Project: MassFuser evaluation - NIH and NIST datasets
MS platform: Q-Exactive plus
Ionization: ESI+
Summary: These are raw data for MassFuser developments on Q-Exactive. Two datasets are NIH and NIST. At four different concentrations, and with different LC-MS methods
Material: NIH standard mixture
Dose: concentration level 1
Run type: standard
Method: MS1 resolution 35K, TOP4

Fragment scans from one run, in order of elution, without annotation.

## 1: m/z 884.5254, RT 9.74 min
M/Z        Int.
---------------------
58.0657    1000
275.1392   535
276.1416   29
332.1983   106
360.1929   978
361.1964   80
445.2455   628
446.2473   31
544.3132   89
618.2064   21

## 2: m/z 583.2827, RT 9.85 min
M/Z        Int.
---------------------
157.0627   212
303.1353   1000
304.1385   111

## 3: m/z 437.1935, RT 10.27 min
M/Z        Int.
---------------------
85.9782    38
150.1679   54
198.0765   39
247.0612   64
265.0705   83
277.1073   87
348.9417   44
363.0863   60
381.0972   1000
382.1003   162
437.1960   987

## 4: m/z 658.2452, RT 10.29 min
M/Z        Int.
---------------------
307.0963   1000
308.1002   118
357.1107   234
358.1136   122

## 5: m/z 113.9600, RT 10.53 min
M/Z        Int.
---------------------
62.0244    48
67.0297    37
69.0703    42
71.0295    1000
72.9375    347
79.0546    40
80.0347    141
90.0008    162
90.9476    148
91.0010    170
96.0809    90
99.0061    52
100.0060   42
113.9635   63

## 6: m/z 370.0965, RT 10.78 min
M/Z        Int.
---------------------
84.9599    1000
85.9637    23
102.9704   141
231.1015   24
291.9540   25
303.0899   29
321.1001   38
329.0696   77
336.0064   21
346.4253   23
347.0805   855
348.0841   101
351.1976   26
365.0928   265

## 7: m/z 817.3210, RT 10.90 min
M/Z        Int.
---------------------
83.0494    978
227.0707   197
245.0817   53
251.0682   56
281.1176   53
327.1219   163
349.1049   123
409.1266   1000
410.1274   111

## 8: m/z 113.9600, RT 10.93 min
M/Z        Int.
---------------------
55.9350    31
62.0244    37
69.0704    38
71.0295    1000
72.9375    327
79.0545    37
80.0347    176
90.0009    111
90.9479    136
91.0010    149
96.0808    81
99.0061    40
113.9638   44

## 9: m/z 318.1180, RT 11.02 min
M/Z        Int.
---------------------
283.0610   37
284.0637   76
285.0657   650
286.0678   171
300.2678   32
318.1184   1000

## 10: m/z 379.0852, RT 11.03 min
M/Z        Int.
---------------------
56.9654    101
84.9599    729
86.0964    23
102.9704   126
150.0815   16
237.0439   37
305.0977   20
313.0593   16
337.0685   657
338.0715   242
353.1076   164
361.1711   18
379.0860   1000

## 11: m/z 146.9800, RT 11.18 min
M/Z        Int.
---------------------
64.9277    126
84.9600    34
105.9540   80
118.9676   42
123.9646   1000
124.0152   169
146.9807   36

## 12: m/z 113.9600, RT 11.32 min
M/Z        Int.
---------------------
55.9349    40
62.0243    52
67.0295    34
71.0295    1000
72.9375    301
80.0347    202
90.0008    108
90.9479    138
91.0011    129
96.0810    64
99.0062    46
100.0062   49
100.0244   33
113.9638   45

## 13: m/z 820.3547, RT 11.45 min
M/Z        Int.
---------------------
57.0704    286
85.0649    46
163.0392   68
227.0706   398
228.0739   27
245.0810   630
246.0843   41
269.0808   46
287.0909   20
299.0909   72
329.1385   1000
330.1417   92
355.1546   51

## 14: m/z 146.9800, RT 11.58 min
M/Z        Int.
---------------------
64.9277    158
84.9601    40
105.9539   88
118.9680   32
123.9646   1000
124.0152   154
146.9811   29

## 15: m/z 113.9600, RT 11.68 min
M/Z        Int.
---------------------
55.9349    37
62.0243    56
67.0294    32
71.0295    1000
72.9375    229
79.0546    46
80.0347    213
90.0010    111
90.9478    124
91.0010    173
96.0809    68
99.0061    42
100.0243   43
113.9638   40

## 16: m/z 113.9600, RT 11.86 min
M/Z        Int.
---------------------
55.9349    49
62.0243    67
67.0295    44
71.0295    1000
72.9375    325
79.0545    48
80.0346    222
90.0010    152
90.9478    116
91.0010    171
96.0809    67
99.0063    73
100.0060   46
100.0243   46

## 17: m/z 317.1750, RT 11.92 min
M/Z        Int.
---------------------
211.0761   58
229.0862   435
243.0658   31
248.9016   21
285.1121   1000
286.1156   109
303.1580   105

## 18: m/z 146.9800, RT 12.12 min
M/Z        Int.
---------------------
64.9277    156
84.9600    30
105.9539   89
118.9676   30
121.9663   27
123.9645   1000
124.0150   114
146.9806   37

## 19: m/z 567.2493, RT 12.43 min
M/Z        Int.
---------------------
90.9770    30
97.9256    30
176.9864   36
369.0817   35
452.1396   33
464.2122   35
493.2139   62
496.2020   64
509.2019   100
520.2006   62
524.2365   140
537.2024   73
552.2235   55
567.2499   1000

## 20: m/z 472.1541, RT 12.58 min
M/Z        Int.
---------------------
89.0599    47
121.0646   40
249.9911   48
288.0435   130
290.0219   45
306.0540   47
320.0346   104
358.0865   87
369.0789   1000
370.0815   124
411.1266   43
426.1507   249
431.1544   127
449.1663   45

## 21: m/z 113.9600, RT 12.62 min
M/Z        Int.
---------------------
62.0243    38
71.0295    1000
72.0811    48
72.9375    226
79.0545    52
80.0346    164
90.0009    175
90.9479    143
91.0010    158
96.0809    49
99.0063    90
100.0057   59
100.0243   47
113.9640   39

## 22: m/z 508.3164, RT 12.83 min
M/Z        Int.
---------------------
244.1340   94
256.1330   1000
257.1364   51
312.1951   741
313.1987   39
327.1220   40
354.1823   41
368.1599   38
382.1770   193
383.1846   244
384.1920   315
438.2390   585
439.2447   675
440.2489   100

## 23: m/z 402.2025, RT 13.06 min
M/Z        Int.
---------------------
221.1180   63
235.1321   57
280.1049   43
282.0907   37
283.2624   50
300.1011   53
327.1605   44
331.1193   40
340.1645   41
345.1322   177
355.1551   145
356.1598   40
387.1818   77
402.2036   1000

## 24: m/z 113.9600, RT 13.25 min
M/Z        Int.
---------------------
62.0242    46
67.0295    62
69.0703    44
71.0295    1000
72.9375    259
79.0546    38
80.0347    178
90.0008    163
90.9477    94
91.0010    194
96.0808    37
99.0060    99
100.0060   55
100.0243   37

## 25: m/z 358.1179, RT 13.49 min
M/Z        Int.
---------------------
343.0945   1000
344.0980   137
358.1180   110

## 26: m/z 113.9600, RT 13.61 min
M/Z        Int.
---------------------
62.0244    49
67.0296    39
71.0295    1000
71.9296    40
72.9376    231
79.0546    41
80.0347    208
90.0009    193
90.9480    107
91.0010    182
96.0809    68
99.0061    141
100.0060   62
100.0244   50

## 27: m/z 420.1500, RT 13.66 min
M/Z        Int.
---------------------
56.9653    197
59.0609    140
285.0795   50
285.1112   276
335.1318   406
336.1359   41
347.1584   22
353.1431   1000
354.1458   128
365.1024   140
371.1528   198
420.1485   94

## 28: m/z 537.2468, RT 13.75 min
M/Z        Int.
---------------------
328.1324   45
332.1254   56
342.1471   177
344.1250   47
346.1412   161
353.1757   65
359.1483   65
369.1713   156
373.1639   63
384.1942   685
400.1892   62
415.2122   1000
416.2157   142
437.1949   135

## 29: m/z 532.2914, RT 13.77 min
M/Z        Int.
---------------------
314.8453   36
328.1313   115
338.1523   45
342.1472   107
346.1426   182
353.1769   111
359.1508   118
369.1731   190
373.1685   58
384.1943   646
385.1997   111
400.1927   71
415.2127   1000
415.2636   57

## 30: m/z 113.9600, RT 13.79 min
M/Z        Int.
---------------------
55.9349    40
67.0295    48
71.0295    1000
71.9298    45
72.9375    232
79.0545    39
80.0347    185
90.0009    201
90.9479    62
91.0010    213
96.0810    46
99.0062    99
100.0058   52
100.0245   39

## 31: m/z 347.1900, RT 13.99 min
M/Z        Int.
---------------------
69.0703    44
80.9482    74
81.0702    21
224.0710   124
226.0865   22
263.0943   27
264.1019   1000
265.1067   148
266.1180   65
279.1237   21
332.1638   25
347.1871   49

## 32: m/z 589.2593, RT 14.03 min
M/Z        Int.
---------------------
121.0648   106
133.0647   47
135.0442   52
145.0656   41
159.0804   47
161.0600   797
162.0639   38
187.0756   168
215.0705   1000
216.0737   73
253.1230   34
349.1442   56

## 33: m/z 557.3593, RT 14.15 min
M/Z        Int.
---------------------
53.0685    26
59.0498    32
95.0859    55
109.1012   33
137.0235   235
137.1316   25
180.1031   40
350.2702   116
350.9586   25
404.3176   120
421.3430   1000
422.3450   197
422.8509   33
557.3546   50

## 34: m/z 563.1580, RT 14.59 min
M/Z        Int.
---------------------
187.1122   24
246.1846   22
314.7170   24
327.1248   21
329.1221   26
380.0320   24
461.1031   36
476.1285   1000
477.1322   188
480.1397   95
481.1334   166
494.1387   28
552.5182   27
552.6041   25

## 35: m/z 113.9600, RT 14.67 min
M/Z        Int.
---------------------
62.0244    26
67.0295    47
71.0295    1000
71.9297    51
72.9375    201
79.0544    44
80.0348    207
90.0008    290
90.9479    87
91.0010    218
96.0809    50
99.0061    153
100.0059   90
113.9637   48

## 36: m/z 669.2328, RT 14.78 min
M/Z        Int.
---------------------
95.0493    40
105.0336   1000
323.0908   28
337.1080   34
441.1328   327
443.2284   25
456.1571   242
501.1150   25
503.1287   26
519.1264   42
533.1799   104
549.1769   295
550.1790   35
669.2330   474

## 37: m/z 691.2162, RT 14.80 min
M/Z        Int.
---------------------
53.9709    54
105.9533   75
607.1632   336
637.2048   1000
638.2125   170
661.2039   102

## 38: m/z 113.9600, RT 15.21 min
M/Z        Int.
---------------------
67.0295    50
69.0703    42
71.0294    1000
71.9298    37
72.9375    145
79.0545    65
80.0346    159
90.0008    270
90.9477    54
91.0008    223
96.0808    41
99.0060    124
100.0059   84
100.0245   44

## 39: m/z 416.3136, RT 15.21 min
M/Z        Int.
---------------------
51.9446    37
119.0857   1000
120.0888   210
134.0279   44
228.0187   42
272.1987   40
316.1284   48
342.2406   890
343.2440   90
370.1576   51
398.3039   58
409.3052   48
416.3144   92

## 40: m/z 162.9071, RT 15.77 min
M/Z        Int.
---------------------
84.9598    1000
102.9704   159
105.0340   695
113.9644   252
116.9658   120
121.0166   463
139.0268   666
139.9826   714

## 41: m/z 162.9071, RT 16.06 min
M/Z        Int.
---------------------
84.9598    1000
102.9705   426
105.0335   773
113.9635   146
121.0161   412
139.0271   180
139.9822   249

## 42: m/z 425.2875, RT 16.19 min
M/Z        Int.
---------------------
53.0812    13
69.0702    21
90.9767    162
158.9639   19
190.0024   15
203.1646   18
220.9347   34
382.7699   21
425.2833   1000

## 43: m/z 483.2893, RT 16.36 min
M/Z        Int.
---------------------
92.9859    174
297.2113   392
312.2204   547
324.2169   115
325.2272   81
330.2321   226
338.2345   96
339.2086   587
398.2730   797
414.2939   156
415.2997   155
416.2844   1000
442.2631   732
460.2694   373

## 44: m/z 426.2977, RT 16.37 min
M/Z        Int.
---------------------
134.1165   18
188.0679   143
426.2977   1000

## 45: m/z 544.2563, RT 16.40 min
M/Z        Int.
---------------------
55.9350    53
165.9715   107
179.0029   90
179.9865   32
180.0116   39
183.9825   50
206.9979   37
208.0065   54
245.0488   33
264.0693   94
411.2230   33
413.2379   1000
414.2401   174
431.2496   30

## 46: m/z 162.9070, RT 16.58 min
M/Z        Int.
---------------------
57.0704    108
63.8835    104
78.0432    104
84.9598    772
102.9703   157
105.0333   1000
119.9757   116
121.0164   428
139.0270   220
139.9825   253

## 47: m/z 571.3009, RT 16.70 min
M/Z        Int.
---------------------
62.9825    73
89.0596    44
90.9770    57
182.9674   41
201.0063   41
319.0915   82
347.1233   154
361.1051   56
379.1121   1000
380.1161   87
406.1386   44
416.3342   51
443.2140   54
571.3012   549

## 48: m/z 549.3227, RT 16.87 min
M/Z        Int.
---------------------
82.9453    50
89.9253    51
97.1084    54
119.0858   112
148.0120   49
177.9283   48
185.1324   52
291.7896   53
297.1104   68
318.1449   60
357.1312   1000
366.2768   62
500.1761   58
549.3185   198

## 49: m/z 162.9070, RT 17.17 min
M/Z        Int.
---------------------
72.0662    180
84.9598    663
105.0337   1000
121.0161   778
139.0272   611
139.9828   262

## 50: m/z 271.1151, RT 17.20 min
M/Z        Int.
---------------------
61.9700    47
85.8675    56
158.1535   59
271.1146   1000

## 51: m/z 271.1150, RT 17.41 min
M/Z        Int.
---------------------
57.0704    46
230.1413   52
242.1497   53
271.1153   1000

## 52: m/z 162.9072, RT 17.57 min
M/Z        Int.
---------------------
76.9637    173
84.9599    354
105.0336   1000
121.0163   791
139.0269   720
139.9822   189

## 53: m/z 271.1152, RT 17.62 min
M/Z        Int.
---------------------
74.0972    43
74.9090    45
115.0247   48
244.9532   51
271.1154   1000

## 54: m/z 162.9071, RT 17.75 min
M/Z        Int.
---------------------
53.0700    132
84.9599    202
90.9768    294
105.0336   1000
108.0139   148
114.9756   156
121.0163   794
139.0267   902

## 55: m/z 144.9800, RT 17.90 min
M/Z        Int.
---------------------
62.9295    152
85.0399    57
103.9557   106
121.9663   1000
144.9824   40

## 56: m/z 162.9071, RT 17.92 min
M/Z        Int.
---------------------
56.9945    132
69.0650    148
84.9601    235
90.9767    242
105.0337   947
121.0164   1000
139.0268   829

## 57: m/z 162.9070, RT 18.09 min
M/Z        Int.
---------------------
59.9891    116
84.9599    191
90.9766    173
105.0337   1000
117.9792   182
121.0160   785
122.0713   256
123.0786   150
139.0266   597

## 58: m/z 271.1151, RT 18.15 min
M/Z        Int.
---------------------
57.0701    40
71.0816    35
161.8923   39
184.8890   43
230.1413   51
235.2387   41
238.7499   44
271.1149   1000

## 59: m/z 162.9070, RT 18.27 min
M/Z        Int.
---------------------
83.8665    131
84.9596    243
90.9765    122
105.0334   1000
121.0163   648
122.0718   272
139.0270   800

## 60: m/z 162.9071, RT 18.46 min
M/Z        Int.
---------------------
74.0790    116
90.9771    204
105.0333   1000
121.0159   841
122.0716   177
139.0268   584

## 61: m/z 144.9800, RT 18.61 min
M/Z        Int.
---------------------
62.9295    151
85.0398    47
103.9556   102
121.9663   1000
144.9823   43

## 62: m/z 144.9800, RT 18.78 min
M/Z        Int.
---------------------
62.9295    156
85.0398    46
103.9556   100
121.9663   1000
144.9823   41

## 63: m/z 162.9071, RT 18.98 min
M/Z        Int.
---------------------
90.9767    677
94.9393    119
105.0338   752
121.0164   1000
122.0714   275
123.0791   148
135.0906   143
139.0268   798
162.9085   174

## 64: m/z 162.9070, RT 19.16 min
M/Z        Int.
---------------------
90.9766    522
105.0336   646
121.0166   1000
122.0712   237
122.0849   172
126.1001   119
139.0269   900

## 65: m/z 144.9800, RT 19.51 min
M/Z        Int.
---------------------
62.9295    144
85.0398    34
103.9557   103
121.9663   1000
144.9823   46

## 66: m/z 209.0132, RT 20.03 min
M/Z        Int.
---------------------
80.9480    79
82.9451    65
84.9598    58
117.9595   349
124.0870   23
135.9706   86
149.0597   107
149.0708   30
150.0664   1000
150.1024   23
158.9868   23
166.0978   22
168.0768   110
185.9976   54

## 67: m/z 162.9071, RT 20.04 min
M/Z        Int.
---------------------
59.0910    81
82.0964    99
90.9768    1000
105.0335   190
116.9723   122
121.0161   851
122.0713   202
123.0791   167
139.0267   985

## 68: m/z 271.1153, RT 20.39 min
M/Z        Int.
---------------------
64.9335    21
74.0614    25
135.0031   148
230.1411   32
271.1154   1000

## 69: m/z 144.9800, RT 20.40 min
M/Z        Int.
---------------------
62.9295    147
85.0398    23
103.9556   107
121.9662   1000
144.9823   44

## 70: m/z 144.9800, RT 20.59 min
M/Z        Int.
---------------------
62.9295    152
103.9556   112
121.9662   1000
144.9823   43

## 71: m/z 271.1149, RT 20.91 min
M/Z        Int.
---------------------
90.9765    30
91.9306    32
124.8431   28
135.0032   139
145.1140   30
230.1404   64
245.1842   32
254.7665   29
271.1154   1000

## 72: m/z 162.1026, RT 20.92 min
M/Z        Int.
---------------------
90.9765    172
105.0335   30
117.9803   31
121.0163   382
122.0840   28
139.0269   386
158.8637   23
162.1024   1000

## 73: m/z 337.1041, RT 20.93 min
M/Z        Int.
---------------------
59.9612    37
64.9781    56
80.9482    51
82.9449    71
89.0594    50
90.9770    103
184.8892   179
299.2193   47
337.1041   1000

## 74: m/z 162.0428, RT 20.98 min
M/Z        Int.
---------------------
75.0704    46
90.9769    296
117.9800   53
121.0163   1000
123.0787   55
139.0272   738
162.0432   973

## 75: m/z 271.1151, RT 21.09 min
M/Z        Int.
---------------------
69.9955    26
135.0031   245
224.8880   33
271.1152   1000

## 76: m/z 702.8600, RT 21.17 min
M/Z        Int.
---------------------
61.0233    57
70.0855    52
90.9768    679
102.0558   50
125.0030   56
158.9642   568
226.9517   1000
362.9297   75
372.3521   60
374.0526   72
694.6472   66

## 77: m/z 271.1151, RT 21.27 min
M/Z        Int.
---------------------
135.0029   221
141.0129   24
162.9985   33
225.1112   44
230.1417   60
271.1152   1000

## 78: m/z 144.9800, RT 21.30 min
M/Z        Int.
---------------------
62.9295    153
103.9556   126
121.9662   1000
144.9822   34

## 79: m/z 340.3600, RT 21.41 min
M/Z        Int.
---------------------
57.0705    19
64.9776    12
88.0759    14
91.9297    15
144.0302   16
204.9884   19
211.7533   12
340.3582   1000

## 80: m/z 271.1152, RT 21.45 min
M/Z        Int.
---------------------
59.0177    31
67.9856    39
124.0866   44
135.0027   263
162.9988   60
178.8618   33
271.1148   1000

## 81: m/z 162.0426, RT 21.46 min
M/Z        Int.
---------------------
60.0826    39
83.0429    65
90.9767    391
105.0920   46
116.9722   65
121.0163   688
121.0762   71
139.0269   832
162.0430   1000

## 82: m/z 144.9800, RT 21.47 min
M/Z        Int.
---------------------
62.9295    157
103.9557   121
121.9663   1000
144.9823   36

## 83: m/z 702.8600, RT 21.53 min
M/Z        Int.
---------------------
57.0338    49
62.9948    47
90.9768    642
138.1275   44
158.9642   654
161.8531   44
226.9520   1000
362.9270   96
520.0506   56
534.5873   59

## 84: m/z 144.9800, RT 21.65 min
M/Z        Int.
---------------------
62.9295    149
103.9556   127
121.9662   1000
144.9823   39

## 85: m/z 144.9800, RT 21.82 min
M/Z        Int.
---------------------
62.9295    154
103.9557   125
121.9663   1000
144.9824   36

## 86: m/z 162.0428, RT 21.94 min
M/Z        Int.
---------------------
62.9815    48
79.9633    56
90.9768    273
121.0163   925
121.0759   68
122.0722   63
122.0840   54
125.8680   48
139.0269   812
162.0432   1000

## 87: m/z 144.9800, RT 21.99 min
M/Z        Int.
---------------------
62.9295    146
103.9557   123
121.9663   1000
144.9823   38

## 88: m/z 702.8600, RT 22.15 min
M/Z        Int.
---------------------
55.0025    26
59.0496    52
90.9767    473
158.9639   562
181.8717   39
196.7899   31
226.9515   1000
362.9261   173
390.8642   33
399.1511   32
430.9122   36

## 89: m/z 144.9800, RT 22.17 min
M/Z        Int.
---------------------
62.9295    142
103.9556   128
121.9662   1000
144.9822   35

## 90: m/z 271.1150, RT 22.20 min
M/Z        Int.
---------------------
134.9553   36
135.0032   348
162.9980   41
190.0047   39
271.1147   1000

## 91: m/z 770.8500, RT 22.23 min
M/Z        Int.
---------------------
90.9767    475
158.9642   540
226.9516   1000
362.9266   208
760.3345   46
